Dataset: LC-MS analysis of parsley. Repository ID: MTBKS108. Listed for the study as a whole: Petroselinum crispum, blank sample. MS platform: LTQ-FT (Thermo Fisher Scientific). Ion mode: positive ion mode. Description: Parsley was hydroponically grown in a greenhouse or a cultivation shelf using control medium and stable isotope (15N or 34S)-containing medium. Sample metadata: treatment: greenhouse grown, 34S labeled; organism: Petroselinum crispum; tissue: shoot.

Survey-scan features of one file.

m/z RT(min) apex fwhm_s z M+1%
307.102 46.87 2.1e5 20 - -
667.151 46.94 1.5e6 18 1 32
697.161 46.94 3.9e5 21 1 34
740.410 47.02 3.6e5 17 1 39
595.166 47.10 1.1e7 24 1 30
1189.327 47.10 2.2e6 20 1 60
622.401 47.21 1.5e6 18 1 31
520.315 47.34 5.5e6 18 1 30
485.278 47.34 8.1e5 18 1 30
438.233 47.39 5.6e5 18 1 22
373.222 47.39 3.9e5 18 1 20
592.354 47.39 2.2e5 18 1 27
510.255 47.39 2.0e5 18 1 27
651.155 47.57 7.9e6 24 1 33
1301.308 47.57 3.9e5 15 1 66
666.428 47.87 6.5e5 18 1 32
433.113 47.94 2.4e6 20 1 24
564.341 48.00 5.8e6 19 1 32
529.304 48.00 7.5e5 19 1 29
434.202 48.00 2.4e5 16 1 19
737.230 48.00 2.2e5 16 1 39
679.298 48.06 4.3e5 15 1 40
1301.311 48.23 1.9e6 52 1 63
651.154 48.39 8.1e7 28 1 31
710.455 48.44 2.8e5 18 1 32
651.033 48.44 2.8e5 24 - -
656.187 48.48 2.2e5 21 - -
490.193 48.53 4.2e5 19 1 21
608.368 48.64 4.0e6 16 1 33
573.331 48.64 4.8e5 16 1 30
598.229 48.75 4.7e5 24 1 36
1331.320 48.93 8.1e5 24 1 67
434.202 49.04 3.9e5 17 1 18
627.323 49.09 2.7e5 23 1 36
652.394 49.20 2.9e6 16 1 35
617.357 49.20 3.4e5 16 1 38
457.207 49.20 2.9e5 19 1 21
1361.329 49.25 1.3e6 46 1 68
681.166 49.30 2.4e7 42 1 34
551.140 49.43 2.9e5 22 1 32
679.299 49.50 4.2e6 20 1 42
446.166 49.50 1.6e6 24 1 21
429.139 49.50 7.6e5 20 1 22
411.129 49.50 3.1e5 24 1 25
393.118 49.50 2.3e5 20 1 19
874.299 49.50 2.2e5 20 1 48
1109.301 49.57 2.8e5 20 1 46
696.420 49.69 1.9e6 16 1 38
737.156 49.91 9.6e6 23 1 37
1473.309 49.91 2.5e5 13 1 61
665.208 50.06 8.9e5 20 1 34
459.223 50.06 6.0e5 24 1 25
651.156 50.15 3.2e6 63 1 32
740.447 50.15 9.4e5 19 1 40
823.230 50.15 3.6e5 19 1 40
466.265 50.30 6.0e5 21 1 24
713.324 50.36 4.1e5 21 1 35
730.349 50.36 2.2e5 26 1 35
609.182 50.41 3.1e5 20 1 33
784.472 50.57 4.0e5 16 1 45
519.113 50.63 1.4e7 19 1 28
1037.220 50.63 9.9e5 19 1 53
1255.267 50.63 2.3e5 24 1 61
767.167 50.74 4.6e5 42 1 34
466.265 50.89 2.9e5 19 1 24
737.196 51.19 6.1e5 20 1 37
1067.233 51.19 2.4e5 20 1 48
549.124 51.25 5.7e6 39 1 29
1097.241 51.25 3.3e5 35 1 57
679.188 51.25 3.1e5 20 1 32
677.282 51.31 4.2e5 21 1 42
610.234 51.70 4.6e5 20 1 25
460.181 51.87 4.9e5 19 1 22
857.215 51.87 2.6e5 19 1 45
607.166 52.23 1.8e6 23 1 32
466.265 52.23 9.3e5 32 1 25
751.208 52.31 2.6e6 23 1 38
693.166 52.31 1.1e6 19 1 33
442.265 52.39 3.1e5 19 1 22
721.234 52.55 9.3e5 18 1 37
695.182 52.62 2.1e6 17 1 35
416.191 52.69 2.3e5 18 1 24
827.203 52.85 3.0e5 27 1 41
797.193 53.14 6.8e5 23 1 42
466.265 53.46 3.7e5 19 1 24
635.160 53.83 2.1e6 21 1 32
655.166 54.35 8.6e5 20 1 35
807.234 54.43 1.9e6 25 1 41
625.155 54.99 2.6e6 20 1 34
642.182 54.99 3.9e5 20 1 32
490.171 55.11 3.2e5 26 1 26
309.097 55.11 2.5e5 22 1 18
655.166 55.68 2.8e5 17 1 32
951.350 55.68 2.4e5 23 1 49
617.187 55.82 1.3e6 24 1 33
634.213 55.82 1.0e6 24 1 32
453.139 55.82 6.5e5 24 1 22
1192.353 55.87 2.2e5 19 1 64
1175.325 55.87 2.0e5 19 1 65
413.108 55.91 2.3e5 27 1 21
559.145 55.96 3.7e6 30 1 30
395.097 55.96 1.5e6 27 1 21
1117.282 55.96 5.5e5 20 1 59
1134.310 55.96 4.9e5 23 1 62
576.171 56.00 2.6e6 26 1 30
490.171 56.18 2.9e5 19 1 24
634.213 56.64 5.0e6 25 1 34
1250.395 56.64 1.3e6 19 1 72
453.139 56.67 6.9e6 22 1 23
617.187 56.67 5.3e6 22 1 34
471.150 56.67 2.9e6 22 1 23
1233.368 56.67 1.4e6 17 1 69
905.272 56.67 1.2e6 17 1 49
1069.321 56.67 1.1e6 17 1 57
721.198 56.67 6.9e5 17 1 38
680.303 56.67 3.6e5 14 1 28
435.129 56.67 3.1e5 22 - -
649.213 56.67 2.6e5 17 1 38
1192.353 56.80 9.1e5 14 1 64
1011.277 56.80 6.9e5 14 1 50
1175.325 56.84 1.1e6 14 1 61
847.230 56.84 9.2e5 14 1 45
490.171 56.90 2.4e5 26 1 25
1120.291 57.01 2.5e5 29 - -
413.108 57.05 3.1e6 32 1 21
395.097 57.10 9.4e6 29 1 21
559.145 57.10 6.7e6 29 1 30
576.171 57.10 4.8e6 38 1 30
1117.281 57.10 4.1e6 29 1 57
789.187 57.10 3.6e6 29 1 40
953.236 57.10 1.4e6 29 1 49
807.199 57.10 7.7e5 29 1 41
436.124 57.10 5.9e5 32 1 23
1183.280 57.10 3.4e5 27 1 59
541.134 57.10 3.0e5 27 1 31
377.087 57.10 2.8e5 29 - -
1134.309 57.24 2.3e6 33 1 60
833.250 57.54 5.7e5 18 1 45
473.144 57.61 2.4e5 22 1 28
305.102 58.55 5.6e5 26 1 17
490.170 58.63 3.2e5 25 1 26
309.097 58.63 2.6e5 21 1 15
735.213 58.77 1.4e6 21 1 37
559.145 58.98 3.0e5 30 1 30
634.212 59.30 2.0e5 24 1 34
735.213 59.45 2.3e5 23 1 36
983.319 59.84 2.1e5 17 1 53
559.145 59.93 5.1e5 26 1 30
576.171 59.93 4.6e5 30 1 29
1112.370 62.72 2.8e5 81 2 80
1112.119 62.72 2.2e5 81 2 134
1148.889 62.91 2.0e5 96 - -
928.464 64.30 5.2e5 20 1 50
926.468 64.30 2.4e5 20 1 52
316.284 64.53 3.9e5 19 1 20
666.369 65.61 3.0e5 18 1 35
490.286 68.27 3.0e5 19 1 29
446.260 68.33 3.3e5 22 1 26
1337.680 68.99 2.2e5 26 - -
1337.361 69.05 2.7e5 21 - -
552.254 70.42 2.9e5 18 1 30
1092.063 70.48 2.3e5 25 2 113
1092.315 70.56 2.9e5 25 1 21
228.196 70.60 2.7e5 34 1 15
247.060 71.79 3.0e5 28 1 16
217.049 72.07 1.1e6 31 1 14
694.400 72.12 7.2e5 20 1 37
677.373 72.12 4.4e5 20 1 34
599.409 72.76 5.1e5 24 1 45
404.206 72.94 8.6e5 24 1 24
387.180 72.99 6.7e5 24 1 25
790.380 72.99 4.3e5 24 1 51
811.309 72.99 2.3e5 24 1 48
615.404 73.33 2.0e5 27 1 40
504.316 73.38 9.5e5 21 1 30
469.279 73.38 4.3e5 21 1 28
325.237 73.38 3.2e5 18 1 21
487.290 73.38 2.9e5 18 1 27
253.086 73.65 1.1e7 28 1 19
505.164 73.65 2.3e6 22 1 34
768.458 73.92 2.3e5 19 1 47
724.432 74.21 4.7e5 20 1 44
259.180 74.45 4.5e5 22 1 18
680.406 74.51 7.9e5 22 1 41
636.380 74.77 1.2e6 25 1 39
476.277 75.00 2.9e5 18 1 27
592.354 75.14 1.5e6 24 1 37
548.328 75.46 1.7e6 25 1 34
317.102 75.66 4.3e5 28 1 20
287.091 75.87 1.1e7 28 1 18
504.301 75.87 1.5e6 24 1 33
573.175 75.87 3.6e5 28 1 32
469.264 75.87 2.0e5 24 1 32
746.280 75.92 2.8e5 21 1 45
535.196 75.92 2.1e5 20 - -
660.395 76.02 2.8e5 51 1 40
460.275 76.30 1.6e6 26 1 30
425.238 76.30 2.1e5 22 1 25
220.169 76.70 3.4e6 29 1 15
439.331 76.70 1.1e6 23 1 32
